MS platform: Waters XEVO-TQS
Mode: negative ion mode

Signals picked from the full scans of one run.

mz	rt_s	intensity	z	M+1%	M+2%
386.928	293	1.3e8	-	-	-
468.801	293	1.3e8	-	-	-
304.540	293	1.3e8	-	-	-
304.604	293	1.3e8	-	-	-
304.668	293	1.3e8	-	-	-
304.732	293	1.3e8	-	-	-
304.796	293	1.3e8	-	-	-
304.860	293	1.3e8	-	-	-
304.988	293	1.3e8	-	-	-
305.052	293	1.3e8	-	-	-
305.116	293	1.3e8	-	-	-
305.180	293	1.3e8	-	-	-
469.249	293	1.3e8	-	-	-
469.121	293	1.3e8	-	-	-
469.057	293	1.3e8	-	-	-
468.929	293	1.3e8	-	-	-
468.865	293	1.3e8	-	-	-
386.992	293	1.3e8	-	-	-
387.056	293	1.3e8	-	-	-
387.120	293	1.3e8	-	-	-
387.184	293	1.3e8	-	-	-
387.248	293	1.3e8	-	-	-
387.312	293	1.3e8	-	-	-
304.924	293	1.3e8	-	-	-
140.905	293	1.3e8	-	-	-
140.841	293	1.3e8	-	-	-
140.777	293	1.3e8	-	-	-
140.713	293	1.3e8	-	-	-
140.649	293	1.3e8	-	-	-
140.585	293	1.3e8	-	-	-
140.969	293	1.3e8	-	-	-
141.033	293	1.3e8	-	-	-
141.097	293	1.3e8	-	-	-
141.161	293	1.3e8	-	-	-
141.225	293	1.3e8	-	-	-
632.796	293	1.3e8	-	-	-
551.248	293	1.3e8	-	-	-
550.672	293	1.3e8	-	-	-
550.544	293	1.3e8	-	-	-
305.244	293	1.3e8	-	-	-
304.476	293	1.3e8	-	-	-
140.521	293	1.3e8	-	-	-
386.352	293	1.3e8	-	-	-
387.376	293	1.3e8	-	-	-
141.289	293	1.3e8	-	-	-
632.284	293	1.3e8	-	-	-
305.308	293	1.2e8	-	-	-
304.412	293	1.0e8	-	-	-
387.440	293	1.0e8	-	-	-
140.457	293	8.5e7	-	-	-
141.353	293	8.4e7	-	-	-
632.220	293	7.8e7	-	-	-
387.504	293	7.2e7	-	-	-
305.372	293	7.1e7	-	-	-
386.288	293	6.0e7	-	-	-
387.568	293	5.7e7	-	-	-
387.888	293	5.6e7	-	-	-
387.632	293	5.4e7	-	-	-
387.696	293	5.3e7	-	-	-
222.916	293	5.2e7	-	-	-
388.016	293	5.0e7	-	-	-
469.761	293	4.9e7	-	-	-
387.952	293	4.9e7	-	-	-
305.436	293	4.9e7	-	-	-
387.824	293	4.8e7	-	-	-
222.724	293	4.8e7	-	-	-
222.852	293	4.7e7	-	-	-
223.044	293	4.6e7	-	-	-
388.080	293	4.4e7	-	-	-
223.108	293	4.4e7	-	-	-
222.788	293	4.4e7	-	-	-
222.980	293	4.3e7	-	-	-
223.172	293	4.3e7	-	-	-
304.348	293	4.1e7	-	-	-
222.660	293	4.0e7	-	-	-
140.393	293	3.9e7	-	-	-
223.237	293	3.6e7	-	-	-
388.208	293	3.5e7	-	-	-
141.417	293	3.5e7	-	-	-
222.596	293	3.4e7	-	-	-
223.301	293	3.1e7	-	-	-
305.500	293	2.9e7	-	-	-
632.156	293	2.8e7	-	-	-
222.532	293	2.6e7	-	-	-
222.468	293	2.3e7	-	-	-
305.564	293	2.2e7	-	-	-
306.076	293	2.1e7	-	-	-
306.012	293	2.1e7	-	-	-
306.140	293	2.0e7	-	-	-
223.365	293	1.9e7	-	-	-
305.628	293	1.8e7	-	-	-
305.692	293	1.8e7	-	-	-
305.756	293	1.8e7	-	-	-
305.884	293	1.7e7	-	-	-
306.204	293	1.6e7	-	-	-
141.994	293	1.4e7	-	-	-
141.930	293	1.3e7	-	-	-
141.674	293	1.3e7	-	-	-
141.802	293	1.2e7	-	-	-
222.404	293	1.2e7	-	-	-
142.186	293	1.2e7	-	-	-
141.738	293	1.1e7	-	-	-
306.332	293	1.1e7	-	-	-
58.506	295	1.6e7	-	-	-
820.721	295	1.2e7	-	-	-
656.799	295	1.1e7	-	-	-
821.041	295	1.0e7	-	-	-
178.934	303	1.0e7	-	-	-
165.042	340	1.7e7	-	-	-
244.747	340	1.6e7	-	-	-
244.683	340	1.5e7	-	-	-
165.234	340	1.5e7	-	-	-
245.003	340	1.5e7	-	-	-
244.619	340	1.4e7	-	-	-
244.875	340	1.4e7	-	-	-
244.811	340	1.4e7	-	-	-
164.593	340	1.3e7	-	-	-
245.067	340	1.2e7	-	-	-
244.939	340	1.1e7	-	-	-
245.195	340	1.1e7	-	-	-
245.131	340	1.1e7	-	-	-
244.555	340	1.1e7	-	-	-
164.722	343	1.9e7	-	-	-
164.850	343	1.9e7	-	-	-
164.978	343	1.8e7	-	-	-
164.914	343	1.7e7	-	-	-
165.106	343	1.7e7	-	-	-
164.786	343	1.6e7	-	-	-
164.658	343	1.3e7	-	-	-
165.170	343	1.3e7	-	-	-
164.529	343	1.1e7	-	-	-
244.811	372	1.3e7	-	-	-
244.747	372	1.3e7	-	-	-
213.954	416	7.9e7	-	-	-
213.890	416	7.5e7	-	-	-
214.082	416	7.5e7	-	-	-
214.018	416	7.4e7	-	-	-
213.826	416	7.2e7	-	-	-
214.146	416	6.7e7	-	-	-
213.762	416	6.3e7	-	-	-
214.274	416	6.1e7	-	-	-
214.210	416	6.1e7	-	-	-
213.634	416	6.0e7	-	-	-
213.698	416	5.9e7	-	-	-
213.570	416	5.0e7	-	-	-
214.338	416	3.8e7	-	-	-
213.506	416	3.7e7	-	-	-
213.441	416	2.0e7	-	-	-
214.402	416	1.6e7	-	-	-
117.089	427	2.3e7	-	-	-
117.025	427	2.3e7	-	-	-
116.897	427	2.2e7	-	-	-
116.833	427	2.1e7	-	-	-
117.153	427	2.1e7	-	-	-
116.961	427	2.0e7	-	-	-
117.217	427	1.9e7	-	-	-
116.769	427	1.6e7	-	-	-
116.640	427	1.5e7	-	-	-
116.704	427	1.5e7	-	-	-
116.576	427	1.4e7	-	-	-
116.512	427	1.1e7	-	-	-
117.281	427	1.1e7	-	-	-
116.897	440	2.5e7	-	-	-
116.833	440	2.4e7	-	-	-
116.769	440	2.2e7	-	-	-
117.025	440	2.1e7	-	-	-
116.961	440	2.0e7	-	-	-
117.089	440	2.0e7	-	-	-
117.153	440	2.0e7	-	-	-
117.217	440	1.6e7	-	-	-
116.704	440	1.6e7	-	-	-
116.640	440	1.5e7	-	-	-
116.576	440	1.2e7	-	-	-
132.902	456	1.3e8	-	-	-
133.158	456	1.2e8	-	-	-
133.094	456	1.2e8	-	-	-
133.030	456	1.2e8	-	-	-
132.966	456	1.2e8	-	-	-
132.838	456	1.2e8	-	-	-
133.223	456	1.1e8	-	-	-
132.774	456	1.1e8	-	-	-
132.710	456	1.1e8	-	-	-
132.646	456	9.8e7	-	-	-
132.582	456	8.4e7	-	-	-
133.287	456	8.1e7	-	-	-
132.518	456	6.8e7	-	-	-
132.454	456	4.3e7	-	-	-
133.351	456	3.9e7	-	-	-
274.644	456	3.0e7	-	-	-
274.964	456	2.9e7	-	-	-
274.836	456	2.6e7	-	-	-
275.028	456	2.6e7	-	-	-
274.772	456	2.4e7	-	-	-
274.580	456	2.4e7	-	-	-
275.092	456	2.4e7	-	-	-
274.900	456	2.3e7	-	-	-
275.156	456	2.1e7	-	-	-
115.040	456	1.8e7	-	-	-
275.284	456	1.7e7	-	-	-
275.220	456	1.7e7	-	-	-
